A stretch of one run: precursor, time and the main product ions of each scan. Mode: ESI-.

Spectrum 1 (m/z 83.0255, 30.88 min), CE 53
83.0256  100
77.1340  5
74.8930  5
63.2954  5
58.1522  6
58.1472  6

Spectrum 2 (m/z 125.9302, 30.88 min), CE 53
125.9304  100
91.9921  24
75.0211  12
65.9986  24
50.0031  13

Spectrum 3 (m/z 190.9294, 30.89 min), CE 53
102.9498  62
92.9990  79
91.9937  60
91.9886  74
87.9260  100
61.9884  48

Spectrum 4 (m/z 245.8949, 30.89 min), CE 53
61.9883  100

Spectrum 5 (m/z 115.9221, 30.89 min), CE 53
115.9221  30
99.9269  100
88.0375  26
61.7001  26
60.5196  22
52.7965  22

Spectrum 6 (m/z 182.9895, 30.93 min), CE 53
112.9871  27
68.9959  100

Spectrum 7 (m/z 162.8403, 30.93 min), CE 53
162.8403  31
138.6230  2
118.9941  8
90.2422  2
61.9883  100
54.7509  2

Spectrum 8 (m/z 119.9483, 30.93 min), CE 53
61.9883  100

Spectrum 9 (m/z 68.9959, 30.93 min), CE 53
62.4268  100
59.8090  99

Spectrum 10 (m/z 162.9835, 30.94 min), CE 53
118.9943  4
116.9223  3
91.9916  2
61.9883  100

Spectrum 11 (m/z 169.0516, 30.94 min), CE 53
134.8671  100
91.9919  67
83.0150  52
61.9886  67
60.9945  46

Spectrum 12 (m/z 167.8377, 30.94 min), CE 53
154.2724  10
142.5666  9
132.8694  100
91.6793  10
91.2483  9
81.1130  10
74.0991  9

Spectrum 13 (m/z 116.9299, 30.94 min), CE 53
100.9271  100
91.9929  9
66.0098  13
60.9637  6

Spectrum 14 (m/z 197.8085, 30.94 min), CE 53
197.8082  7
162.8406  25
160.8435  7
146.0445  6
120.0965  6
103.9778  8
68.9958  26
68.8832  5
61.9883  100

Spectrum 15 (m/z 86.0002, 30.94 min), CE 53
67.4631  93
61.6023  93
58.9727  100
56.7873  86

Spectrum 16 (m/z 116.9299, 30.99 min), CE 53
116.9300  54
99.9269  100

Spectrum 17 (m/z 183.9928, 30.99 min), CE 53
170.1466  2
137.9070  3
113.9903  23
112.9872  9
91.9912  3
69.9992  48
68.9958  100

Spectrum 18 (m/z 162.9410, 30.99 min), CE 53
118.9940  7
116.9222  3
61.9884  100

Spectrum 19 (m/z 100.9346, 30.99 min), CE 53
100.9349  100
67.0852  21
54.0395  21

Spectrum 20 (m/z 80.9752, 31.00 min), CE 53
74.0883  90
71.0242  79
67.9438  80
64.0350  74
63.0924  100
56.9855  68
56.0173  75
52.0720  94
51.0187  64

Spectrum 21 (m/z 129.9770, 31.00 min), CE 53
91.9912  10
79.6590  3
78.4482  4
63.6994  4
61.9883  100
56.8810  4
51.1049  3

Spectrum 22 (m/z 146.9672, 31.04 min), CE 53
61.9884  100

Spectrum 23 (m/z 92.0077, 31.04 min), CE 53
69.1684  100
57.4512  79
56.6797  82
53.8070  77

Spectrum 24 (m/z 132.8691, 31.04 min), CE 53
132.8693  73
115.9218  9
115.0053  4
112.9870  13
99.9264  4
71.0141  5
68.9958  100

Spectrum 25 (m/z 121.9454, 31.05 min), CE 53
91.9927  5
83.0209  3
80.4165  3
74.8250  2
61.9883  100
51.8438  2
50.4499  3

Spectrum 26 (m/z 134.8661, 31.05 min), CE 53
134.8669  100
109.0098  5
99.9268  49
50.0321  5

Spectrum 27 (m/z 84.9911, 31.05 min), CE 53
84.9914  100
77.9188  11
73.0899  10
60.9483  9

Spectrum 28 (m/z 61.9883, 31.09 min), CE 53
61.9883  100

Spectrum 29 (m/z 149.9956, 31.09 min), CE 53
149.9958  100
147.6480  12
147.2216  12
131.2499  11
106.0060  44
98.6789  11
97.6417  11
91.9917  25
63.1609  12

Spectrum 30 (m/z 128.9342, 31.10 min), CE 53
109.0219  10
99.9268  39
91.9932  15
84.9438  100

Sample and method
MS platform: Thermo Q Exactive Orbitrap
Run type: blank
Data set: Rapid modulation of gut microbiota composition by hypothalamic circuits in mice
